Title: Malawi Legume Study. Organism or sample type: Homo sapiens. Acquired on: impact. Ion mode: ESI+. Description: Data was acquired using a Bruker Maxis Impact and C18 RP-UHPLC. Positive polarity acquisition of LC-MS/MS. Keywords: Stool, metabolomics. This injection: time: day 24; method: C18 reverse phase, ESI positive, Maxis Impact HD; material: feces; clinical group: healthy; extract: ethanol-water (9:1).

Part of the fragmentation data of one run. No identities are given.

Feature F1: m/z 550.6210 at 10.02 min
S (40-100%): 298.3453,243.9473,175.1432,280.0102,547.4988,311.3004,204.0874,283.1229,432.1754,299.3617
M (10-40%): 296.2673,377.2436,548.3334,284.9080,140.9708,109.9740,549.0901,355.1494

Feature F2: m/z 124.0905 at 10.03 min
S (40-100%): 124.0878
W (0-10%): 97.0767,84.0617,83.0610

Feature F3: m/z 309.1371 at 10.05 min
S (40-100%): 90.9764,273.7422
M (10-40%): 123.0785,144.9791,243.0555,286.0117

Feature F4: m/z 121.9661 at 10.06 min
S (40-100%): 121.9675
W (0-10%): 96.0780,96.0417,116.9723

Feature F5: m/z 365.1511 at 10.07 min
S (40-100%): 226.9523,90.9782,158.9652
M (10-40%): 184.8898
W (0-10%): 159.9684,267.9985,227.9567,363.2511,176.9769,228.9143,248.9888,294.9813,228.9410,159.0520,101.0562,252.8761,160.0743,363.2060

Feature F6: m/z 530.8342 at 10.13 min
S (40-100%): 226.9509
M (10-40%): 158.9646,90.9763
W (0-10%): 326.8732,227.9596,184.8868,362.9223,190.9573,515.4724,352.8341,523.9721,226.9075,294.9425,196.0541,99.0786,229.9382,529.2476,190.0217

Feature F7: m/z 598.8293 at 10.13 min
S (40-100%): 226.9498,362.9198,90.9767,158.9659
M (10-40%): 200.9506,430.9338,228.9395,581.5365,462.9241,394.9101,200.0066,284.2939,553.0324,227.1868
W (0-10%): 330.1756,87.9739,431.9103,553.9993

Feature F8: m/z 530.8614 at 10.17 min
S (40-100%): 226.9530
M (10-40%): 158.9653,90.9769
W (0-10%): 362.9290,226.9218,228.9597,294.9430,516.4821,514.4633,158.9088,227.9494,129.9951,120.9863,236.0418,270.9835,155.9671,341.9593,365.0298

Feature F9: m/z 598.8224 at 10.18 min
S (40-100%): 226.9519
M (10-40%): 90.9780,362.9288,158.9650,294.9398,596.5753,430.9135,256.9673
W (0-10%): 363.9385,596.3882,326.9452,324.1499,105.0039,504.9287,133.9745,200.9549,225.9579,258.9575

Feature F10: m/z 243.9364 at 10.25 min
S (40-100%): 242.2834
M (10-40%): 90.9791
W (0-10%): 195.2101,137.1107,212.8749,201.1444,158.9710,149.1395,121.0783,201.0840,107.9670,175.0314,230.8909,242.1456,242.2344

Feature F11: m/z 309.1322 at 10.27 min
S (40-100%): 309.1322
M (10-40%): 226.9528
W (0-10%): 268.3069,90.9746,122.0652,249.1460,152.9709,269.2953,111.1168,241.0403,269.0115,289.6915,249.1145,107.9635,132.0081,202.1376,248.1269,175.9572

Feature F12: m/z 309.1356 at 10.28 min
S (40-100%): 309.1316
M (10-40%): 158.9611
W (0-10%): 241.9724,307.1843,172.9818,124.0875,240.1081,193.1252,268.3028,307.1476,194.8744,221.1102,172.0909,174.9478,239.0376

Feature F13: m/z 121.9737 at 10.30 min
S (40-100%): 83.0563

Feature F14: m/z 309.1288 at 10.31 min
S (40-100%): 309.1303
M (10-40%): 226.9549
W (0-10%): 90.9758,307.1928,273.1526,239.0288,132.9901,140.0652,251.1356,106.9498,182.9477,158.9699,204.0666,240.9061,195.9742,193.9941

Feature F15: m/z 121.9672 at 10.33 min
S (40-100%): 121.9664
W (0-10%): 105.0728

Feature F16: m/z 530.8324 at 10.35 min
S (40-100%): 226.9524,158.9641
M (10-40%): 90.9817
W (0-10%): 190.9758,529.3270,362.9225,228.9577,530.8342,501.3529,159.9647,172.9858,464.9771,132.9898,442.9456,303.1444,340.9706,446.9873,488.5503

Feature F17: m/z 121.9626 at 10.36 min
S (40-100%): 121.9664
W (0-10%): 77.0397

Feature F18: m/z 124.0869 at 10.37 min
S (40-100%): 124.0882
W (0-10%): 83.0612

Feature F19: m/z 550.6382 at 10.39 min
S (40-100%): 550.6303
W (0-10%): 298.3509,226.9512,158.9618,284.2912,243.9432,309.3193,349.0132,406.3625,223.1548,365.2790,169.1035,189.1592,205.1578,405.0135,288.9716,529.1475,178.0535

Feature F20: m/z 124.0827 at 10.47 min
S (40-100%): 83.0622
M (10-40%): 82.0660

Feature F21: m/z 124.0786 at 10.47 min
S (40-100%): 83.0602
M (10-40%): 96.0585

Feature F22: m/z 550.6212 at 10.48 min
S (40-100%): 550.6292
W (0-10%): 243.9429,158.9598,298.3459,548.5352,298.1460,547.5405,501.3196,187.1160,184.9863,90.9788,216.9229,219.0692,226.9448,75.9695,209.1160,259.1197,294.2279

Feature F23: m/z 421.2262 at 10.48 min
S (40-100%): 421.2318
M (10-40%): 221.0559,90.9744,80.9492,188.0965,158.9695,419.2411,226.9500
W (0-10%): 152.9659,146.9833,82.9475,377.0732,184.9794,321.1464,141.0867,216.9215,219.1078,283.1517

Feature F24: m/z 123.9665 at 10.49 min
S (40-100%): 123.9645,83.0612
M (10-40%): 84.0447,80.0490

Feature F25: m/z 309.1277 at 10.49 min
S (40-100%): 172.9800,90.9747,158.9583,307.2115,240.9721,305.0082,290.1190,200.0083,200.9867,218.9010,268.9973

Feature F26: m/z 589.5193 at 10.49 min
S (40-100%): 587.5455
M (10-40%): 587.4923,226.9577,318.9926,398.8026,586.5332,587.0980,422.9727,90.9757,98.1198
W (0-10%): 586.4173,373.9592,273.2178,330.1693,422.8492,288.9368,333.2671,541.9848

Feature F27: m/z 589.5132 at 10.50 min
S (40-100%): 587.5432,589.5201
M (10-40%): 226.9477,216.9231
W (0-10%): 514.9429,320.3185,546.9417,352.8885,412.3824,184.9857,586.5474,420.8904,451.8798,135.1178,184.8920,289.0131,421.2110,524.9882
